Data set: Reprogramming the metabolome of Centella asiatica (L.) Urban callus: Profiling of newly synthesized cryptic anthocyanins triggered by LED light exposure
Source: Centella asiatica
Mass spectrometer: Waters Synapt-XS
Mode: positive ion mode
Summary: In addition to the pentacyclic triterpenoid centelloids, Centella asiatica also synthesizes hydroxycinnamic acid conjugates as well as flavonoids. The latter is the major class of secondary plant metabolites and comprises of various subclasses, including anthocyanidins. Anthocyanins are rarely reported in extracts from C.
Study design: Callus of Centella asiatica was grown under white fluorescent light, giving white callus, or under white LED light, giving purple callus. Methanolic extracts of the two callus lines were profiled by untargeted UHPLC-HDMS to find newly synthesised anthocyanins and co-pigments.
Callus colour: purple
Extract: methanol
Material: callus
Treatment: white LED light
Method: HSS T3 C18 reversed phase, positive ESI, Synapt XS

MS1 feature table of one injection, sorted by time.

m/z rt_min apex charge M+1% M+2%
228.152 4.13 3.7e2 - - -
396.122 4.14 4.2e2 - - -
224.147 4.14 2.8e2 - - -
354.167 4.14 2.3e2 - - -
396.132 4.17 3.6e2 - - -
191.008 4.20 2.9e2 - - -
502.188 4.21 6.9e2 1 28 -
158.015 4.22 3.2e2 - - -
354.309 4.22 2.3e2 - - -
261.162 4.22 2.2e2 - - -
280.119 4.25 3.6e2 - - -
171.163 4.25 2.8e2 - - -
303.165 4.25 3.2e2 - - -
194.131 4.28 2.1e2 - - -
200.004 4.31 3.9e2 - - -
502.191 4.32 3.3e2 - - -
502.177 4.34 2.4e2 - - -
158.016 4.34 3.2e2 - - -
410.166 4.35 2.2e2 - - -
525.248 4.36 2.3e2 - - -
502.185 4.36 2.6e2 - - -
200.002 4.39 5.2e2 - - -
191.008 4.39 2.8e2 - - -
158.015 4.39 3.6e2 - - -
372.119 4.41 3.1e2 - - -
200.002 4.43 3.6e2 - - -
230.085 4.44 2.7e2 - - -
187.140 4.44 2.3e2 - - -
322.143 4.45 5.5e2 1 34 -
229.140 4.45 2.9e2 - - -
249.080 4.46 5.7e2 - - -
358.128 4.46 2.2e2 - - -
232.072 4.46 2.2e2 - - -
209.569 4.46 3.0e2 - - -
677.299 4.46 2.1e2 - - -
285.118 4.47 5.5e2 - - -
181.100 4.47 2.8e2 - - -
199.111 4.47 2.8e2 - - -
400.210 4.47 3.3e2 - - -
230.088 4.47 2.5e2 - - -
384.220 4.47 2.2e2 - - -
408.166 4.49 2.7e2 - - -
285.118 4.49 4.6e2 - - -
199.114 4.50 2.7e2 - - -
259.137 4.50 2.3e2 - - -
567.276 4.50 3.0e2 - - -
171.129 4.52 3.2e2 - - -
567.292 4.52 2.2e2 - - -
400.227 4.52 2.4e2 - - -
270.165 4.53 2.3e2 - - -
280.122 4.53 2.2e2 - - -
567.287 4.54 2.7e2 - - -
363.139 4.54 2.5e2 - - -
230.085 4.54 3.4e2 - - -
354.307 4.54 2.2e2 - - -
187.142 4.55 2.3e2 - - -
305.140 4.55 2.1e2 - - -
357.186 4.56 7.5e2 - - -
400.212 4.56 3.2e2 - - -
194.132 4.57 2.3e2 - - -
249.079 4.58 4.4e2 - - -
280.116 4.58 2.6e2 - - -
187.142 4.58 2.5e2 - - -
567.284 4.58 2.3e2 - - -
171.164 4.62 2.6e2 - - -
502.236 4.66 4.6e2 1 23 -
191.012 4.67 2.8e2 - - -
488.197 4.69 2.1e2 - - -
194.136 4.72 2.6e2 - - -
283.186 4.73 3.2e2 - - -
187.145 4.73 2.2e2 - - -
237.141 4.75 7.2e2 - - -
280.118 4.75 2.8e2 - - -
224.143 4.75 2.4e2 - - -
262.170 4.76 2.4e2 - - -
194.131 4.77 2.7e2 - - -
237.143 4.77 5.0e2 - - -
399.123 4.78 2.3e2 - - -
394.164 4.80 2.2e2 - - -
201.138 4.80 3.6e2 - - -
171.162 4.80 2.9e2 - - -
224.143 4.80 2.5e2 - - -
330.187 4.81 2.6e2 - - -
224.145 4.82 3.2e2 - - -
187.141 4.83 2.9e2 - - -
361.141 4.84 3.7e2 - - -
201.140 4.84 3.3e2 - - -
191.007 4.84 2.4e2 - - -
330.193 4.84 3.1e2 - - -
330.193 4.89 3.2e2 - - -
187.143 4.91 3.4e2 - - -
200.004 4.92 4.3e2 - - -
375.152 4.92 4.0e2 - - -
158.015 4.93 3.9e2 - - -
280.119 4.93 2.8e2 - - -
191.009 4.94 2.6e2 - - -
194.131 4.99 2.3e2 - - -
330.189 4.99 3.6e2 - - -
171.165 4.99 2.4e2 - - -
158.019 5.00 3.2e2 - - -
171.160 5.00 2.7e2 - - -
242.171 5.01 2.9e2 - - -
158.973 5.01 4.3e2 - - -
280.118 5.02 2.8e2 - - -
280.114 5.03 3.5e2 - - -
224.145 5.06 3.0e2 - - -
158.975 5.06 4.2e2 - - -
370.197 5.08 3.9e2 - - -
359.124 5.08 3.2e2 - - -
194.135 5.10 2.2e2 - - -
200.005 5.10 4.2e2 - - -
411.120 5.10 3.0e2 - - -
341.115 5.10 2.6e2 - - -
406.165 5.11 5.9e2 - - -
341.112 5.11 3.6e2 - - -
415.104 5.11 2.3e2 - - -
191.009 5.11 2.2e2 - - -
359.120 5.12 3.0e2 - - -
224.146 5.13 3.0e2 - - -
280.119 5.14 2.9e2 - - -
395.161 5.14 2.9e2 - - -
359.127 5.14 3.5e2 - - -
200.002 5.15 3.8e2 - - -
415.095 5.15 3.4e2 - - -
354.305 5.15 2.2e2 - - -
158.974 5.16 3.4e2 - - -
359.133 5.16 3.1e2 - - -
411.124 5.16 2.6e2 - - -
280.113 5.17 2.7e2 - - -
359.125 5.18 2.2e2 - - -
399.122 5.18 5.3e2 1 17 -
488.205 5.19 3.0e2 - - -
411.119 5.21 3.1e2 - - -
395.168 5.21 2.9e2 - - -
194.133 5.21 2.4e2 - - -
171.162 5.22 3.2e2 - - -
359.121 5.23 3.0e2 - - -
353.116 5.23 2.7e2 - - -
224.145 5.26 3.6e2 - - -
231.068 5.26 2.4e2 - - -
190.064 5.26 4.5e2 - - -
158.017 5.26 4.0e2 - - -
331.124 5.28 3.7e2 - - -
411.126 5.28 2.7e2 - - -
194.132 5.28 2.7e2 - - -
488.199 5.28 2.2e2 - - -
191.009 5.29 2.5e2 - - -
191.006 5.29 2.7e2 - - -
280.118 5.30 2.9e2 - - -
406.166 5.31 6.9e2 - - -
222.129 5.31 3.0e2 - - -
431.181 5.32 4.1e2 - - -
222.133 5.33 3.2e2 - - -
413.168 5.34 4.3e2 - - -
222.129 5.34 2.9e2 - - -
326.171 5.36 6.3e2 - - -
224.149 5.37 2.7e2 - - -
431.175 5.38 3.2e2 - - -
280.119 5.38 3.0e2 - - -
224.142 5.40 3.5e2 - - -
431.182 5.40 4.6e2 - - -
353.109 5.41 2.2e2 - - -
158.016 5.42 3.1e2 - - -
413.169 5.42 4.0e2 - - -
406.171 5.43 4.1e2 - - -
194.131 5.44 2.2e2 - - -
426.237 5.45 2.1e2 - - -
194.132 5.47 2.2e2 - - -
224.142 5.48 3.0e2 - - -
280.114 5.48 2.6e2 - - -
426.231 5.49 3.3e2 - - -
171.162 5.52 4.2e2 - - -
414.137 5.53 4.8e2 - - -
276.156 5.53 4.6e2 - - -
200.003 5.54 6.3e2 - - -
224.146 5.54 3.6e2 - - -
280.119 5.55 2.8e2 - - -
191.008 5.56 2.5e2 - - -
354.308 5.57 2.6e2 - - -
280.115 5.60 2.5e2 - - -
224.147 5.63 3.3e2 - - -
213.140 5.64 3.5e2 - - -
503.233 5.65 2.2e2 - - -
167.130 5.65 3.4e2 - - -
211.125 5.65 2.3e2 - - -
280.119 5.67 4.6e2 - - -
165.068 5.67 2.7e2 - - -
167.132 5.68 2.2e2 - - -
190.069 5.70 3.2e2 - - -
190.066 5.71 2.5e2 - - -
399.120 5.71 2.4e2 - - -
394.164 5.72 2.8e2 - - -
354.311 5.73 2.2e2 - - -
304.107 5.75 2.6e2 - - -
218.118 5.75 3.6e2 - - -
158.015 5.76 4.1e2 - - -
171.159 5.76 2.4e2 - - -
144.092 5.76 2.2e2 - - -
259.130 5.76 3.2e2 - - -
397.105 5.77 4.5e2 - - -
